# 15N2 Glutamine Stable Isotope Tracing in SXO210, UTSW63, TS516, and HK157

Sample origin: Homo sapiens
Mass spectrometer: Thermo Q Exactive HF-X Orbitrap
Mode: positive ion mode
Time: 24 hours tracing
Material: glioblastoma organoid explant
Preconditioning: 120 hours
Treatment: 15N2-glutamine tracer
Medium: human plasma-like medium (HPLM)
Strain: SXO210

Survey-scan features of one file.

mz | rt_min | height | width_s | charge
402.178 | 13.70 | 5.4e5 | 109 | -
248.058 | 13.70 | 1.6e5 | 59 | -
370.121 | 13.70 | 6.5e4 | 32 | -
246.996 | 13.70 | 6.1e4 | 73 | -
212.083 | 13.70 | 3.7e4 | 39 | -
259.128 | 13.70 | 3.7e4 | 16 | -
263.204 | 13.70 | 3.6e4 | 7 | -
220.966 | 13.70 | 3.3e4 | 24 | -
357.065 | 13.70 | 3.1e4 | 12 | -
295.102 | 13.72 | 2.7e5 | 84 | -
311.133 | 13.72 | 1.2e5 | 7 | -
299.060 | 13.72 | 9.8e4 | 16 | -
104.992 | 13.72 | 7.1e4 | 65 | -
213.093 | 13.72 | 6.6e4 | 5 | -
166.086 | 13.72 | 5.3e4 | 38 | -
388.252 | 13.72 | 5.3e4 | 15 | -
223.080 | 13.72 | 3.7e4 | 15 | -
454.867 | 13.72 | 3.3e4 | 8 | -
102.091 | 13.74 | 2.2e5 | 101 | -
100.075 | 13.74 | 1.3e5 | 27 | -
114.073 | 13.74 | 1.2e5 | 60 | -
142.086 | 13.74 | 5.8e4 | 33 | -
184.919 | 13.74 | 3.1e4 | 10 | -
371.100 | 13.76 | 5.1e5 | 110 | -
331.043 | 13.76 | 3.7e5 | 109 | 1
214.098 | 13.76 | 1.1e5 | 6 | -
87.044 | 13.76 | 1.1e5 | 54 | -
125.107 | 13.76 | 1.0e5 | 36 | -
190.107 | 13.76 | 5.1e4 | 29 | -
209.153 | 13.76 | 4.7e4 | 5 | -
158.117 | 13.76 | 4.4e4 | 12 | -
356.068 | 13.76 | 3.9e4 | 13 | -
369.000 | 13.76 | 3.8e4 | 13 | -
209.164 | 13.76 | 3.6e4 | 9 | -
212.098 | 13.78 | 4.8e5 | 8 | -
257.932 | 13.78 | 4.5e5 | 14 | -
212.100 | 13.78 | 4.0e5 | 23 | -
122.078 | 13.78 | 2.0e5 | 7 | -
167.033 | 13.78 | 1.3e5 | 77 | -
212.038 | 13.78 | 1.1e5 | 25 | -
308.089 | 13.78 | 1.0e5 | 37 | -
150.115 | 13.78 | 9.4e4 | 7 | -
147.076 | 13.78 | 7.8e4 | 13 | -
118.063 | 13.78 | 6.1e4 | 40 | -
235.079 | 13.78 | 5.9e4 | 22 | -
117.066 | 13.78 | 5.6e4 | 44 | -
210.111 | 13.78 | 4.0e4 | 10 | -
209.012 | 13.78 | 3.7e4 | 27 | -
77.846 | 13.78 | 3.2e4 | 37 | -
313.142 | 13.80 | 2.0e5 | 110 | -
185.091 | 13.80 | 3.1e4 | 15 | -
281.966 | 13.82 | 1.5e5 | 69 | -
468.852 | 13.82 | 1.3e5 | 101 | -
122.056 | 13.82 | 1.1e5 | 7 | -
221.016 | 13.82 | 9.4e4 | 52 | -
146.081 | 13.82 | 9.1e4 | 30 | -
262.887 | 13.82 | 8.6e4 | 9 | -
180.086 | 13.82 | 7.8e4 | 46 | -
112.075 | 13.82 | 7.3e4 | 38 | -
189.178 | 13.82 | 5.2e4 | 14 | -
278.861 | 13.82 | 4.8e4 | 7 | -
404.948 | 13.82 | 4.6e4 | 37 | -
503.374 | 13.82 | 3.5e4 | 22 | -
182.031 | 13.82 | 3.3e4 | 16 | -
344.226 | 13.84 | 6.1e4 | 45 | -
297.099 | 13.84 | 4.8e4 | 12 | -
225.059 | 13.84 | 4.4e4 | 9 | -
134.071 | 13.85 | 6.9e4 | 8 | -
240.093 | 13.85 | 6.4e4 | 10 | -
274.958 | 13.85 | 4.6e4 | 10 | -
72.081 | 13.87 | 8.8e4 | 74 | -
139.987 | 13.87 | 4.6e4 | 33 | -
187.126 | 13.89 | 1.6e5 | 109 | -
310.200 | 13.89 | 1.3e5 | 73 | -
105.074 | 13.89 | 6.1e4 | 30 | -
226.143 | 13.89 | 5.4e4 | 32 | -
198.185 | 13.89 | 5.2e4 | 27 | -
420.317 | 13.89 | 5.0e4 | 50 | -
346.330 | 13.91 | 1.8e5 | 85 | -
212.089 | 13.91 | 1.5e5 | 14 | -
197.016 | 13.91 | 8.0e4 | 53 | -
208.117 | 13.91 | 6.3e4 | 9 | -
250.037 | 13.91 | 6.1e4 | 52 | -
217.081 | 13.91 | 5.0e4 | 28 | -
167.081 | 13.91 | 5.0e4 | 15 | -
391.283 | 13.91 | 4.5e4 | 16 | -
236.072 | 13.91 | 4.3e4 | 37 | -
547.401 | 13.91 | 4.1e4 | 23 | -
73.028 | 13.91 | 3.2e4 | 24 | -
209.041 | 13.93 | 3.2e5 | 96 | -
247.166 | 13.93 | 3.1e5 | 79 | 1
140.001 | 13.93 | 1.5e5 | 42 | -
89.079 | 13.93 | 9.5e4 | 43 | -
214.179 | 13.93 | 8.6e4 | 31 | -
239.026 | 13.93 | 8.1e4 | 42 | -
126.055 | 13.93 | 7.4e4 | 33 | -
213.093 | 13.93 | 5.8e4 | 13 | -
438.839 | 13.93 | 5.7e4 | 40 | -
314.145 | 13.93 | 5.2e4 | 73 | -
178.035 | 13.93 | 4.9e4 | 30 | -
634.451 | 13.93 | 3.9e4 | 6 | -
371.117 | 13.93 | 3.8e4 | 7 | -
452.320 | 13.93 | 3.5e4 | 49 | -
315.066 | 13.93 | 3.3e4 | 16 | -
464.141 | 13.95 | 4.1e5 | 84 | -
385.151 | 13.95 | 3.1e5 | 109 | -
208.169 | 13.95 | 1.3e5 | 33 | -
239.105 | 13.95 | 8.9e4 | 39 | -
210.133 | 13.95 | 8.7e4 | 45 | -
178.986 | 13.95 | 5.7e4 | 85 | -
206.991 | 13.95 | 5.6e4 | 5 | -
165.066 | 13.95 | 4.7e4 | 29 | -
153.091 | 13.95 | 4.4e4 | 15 | -
101.060 | 13.95 | 3.9e4 | 14 | -
126.091 | 13.95 | 3.6e4 | 10 | -
149.023 | 13.97 | 1.1e6 | 9 | -
97.039 | 13.97 | 1.6e5 | 87 | -
124.039 | 13.97 | 7.0e4 | 65 | -
110.060 | 13.97 | 6.9e4 | 38 | -
190.071 | 13.97 | 6.6e4 | 34 | -
207.123 | 13.97 | 4.5e4 | 16 | -
300.470 | 13.97 | 3.6e4 | 23 | -
520.331 | 13.97 | 3.4e4 | 12 | -
113.090 | 13.99 | 1.2e5 | 5 | -
101.071 | 13.99 | 1.1e5 | 51 | -
391.910 | 13.99 | 6.7e4 | 70 | -
179.063 | 13.99 | 6.4e4 | 13 | -
130.159 | 13.99 | 6.3e4 | 21 | -
387.148 | 13.99 | 6.1e4 | 15 | -
466.139 | 13.99 | 5.0e4 | 33 | -
115.086 | 13.99 | 4.9e4 | 17 | -
281.050 | 13.99 | 3.6e4 | 10 | -
328.210 | 13.99 | 3.5e4 | 8 | -
195.122 | 14.01 | 6.0e4 | 6 | -
465.147 | 14.01 | 5.9e4 | 15 | -
145.008 | 14.01 | 5.6e4 | 44 | -
184.919 | 14.01 | 3.6e4 | 12 | -
203.060 | 14.03 | 1.5e5 | 70 | -
317.933 | 14.03 | 6.2e4 | 60 | -
406.849 | 14.03 | 3.8e4 | 12 | -
212.070 | 14.03 | 3.7e4 | 10 | -
223.080 | 14.03 | 3.6e4 | 13 | -
352.937 | 14.03 | 3.3e4 | 12 | -
433.329 | 14.05 | 4.5e4 | 51 | -
512.842 | 14.05 | 3.3e4 | 13 | -
452.878 | 14.07 | 1.5e5 | 83 | -
431.083 | 14.07 | 1.5e5 | 57 | 1
212.038 | 14.07 | 1.2e5 | 27 | -
80.049 | 14.07 | 1.1e5 | 62 | -
378.899 | 14.07 | 7.5e4 | 27 | -
139.050 | 14.07 | 7.2e4 | 30 | -
242.174 | 14.07 | 6.4e4 | 65 | -
251.054 | 14.07 | 6.2e4 | 10 | -
418.891 | 14.07 | 3.8e4 | 15 | -
192.014 | 14.07 | 3.6e4 | 24 | -
212.120 | 14.07 | 3.6e4 | 12 | -
355.068 | 14.09 | 1.7e5 | 68 | -
419.313 | 14.09 | 1.4e5 | 101 | -
448.119 | 14.09 | 1.0e5 | 7 | -
382.043 | 14.09 | 8.7e4 | 53 | -
229.198 | 14.09 | 7.0e4 | 20 | -
200.127 | 14.09 | 6.8e4 | 20 | -
189.015 | 14.09 | 6.6e4 | 70 | -
265.007 | 14.09 | 3.8e4 | 37 | -
376.936 | 14.09 | 3.7e4 | 23 | -
329.161 | 14.09 | 3.3e4 | 10 | -
149.023 | 14.10 | 1.2e6 | 7 | -
194.117 | 14.10 | 3.1e5 | 109 | -
152.047 | 14.10 | 2.2e5 | 76 | -
199.180 | 14.10 | 1.7e5 | 38 | -
359.027 | 14.10 | 9.5e4 | 31 | -
335.944 | 14.10 | 9.4e4 | 53 | -
367.910 | 14.10 | 9.3e4 | 49 | -
365.206 | 14.10 | 7.7e4 | 36 | -
213.093 | 14.10 | 6.6e4 | 7 | -
590.423 | 14.10 | 6.2e4 | 66 | -
188.092 | 14.10 | 5.7e4 | 96 | -
188.128 | 14.10 | 5.4e4 | 30 | -
150.115 | 14.10 | 4.6e4 | 15 | -
398.849 | 14.10 | 3.8e4 | 14 | -
377.933 | 14.10 | 3.5e4 | 25 | -
315.970 | 14.10 | 3.1e4 | 8 | -
185.049 | 14.12 | 1.1e5 | 15 | -
118.065 | 14.12 | 7.1e4 | 25 | -
240.093 | 14.12 | 6.1e4 | 31 | -
205.047 | 14.12 | 5.8e4 | 9 | -
98.060 | 14.12 | 5.6e4 | 32 | -
116.107 | 14.12 | 5.3e4 | 46 | -
158.081 | 14.12 | 5.0e4 | 37 | -
139.111 | 14.12 | 4.9e4 | 21 | -
400.886 | 14.12 | 3.7e4 | 14 | -
389.229 | 14.12 | 3.2e4 | 18 | -
225.042 | 14.14 | 1.7e5 | 85 | -
346.981 | 14.14 | 9.2e4 | 50 | -
252.048 | 14.14 | 6.7e4 | 28 | -
121.065 | 14.14 | 6.1e4 | 31 | -
198.123 | 14.14 | 5.0e4 | 27 | -
156.990 | 14.14 | 3.8e4 | 7 | -
194.997 | 14.14 | 3.5e4 | 14 | -
453.878 | 14.14 | 3.4e4 | 25 | -
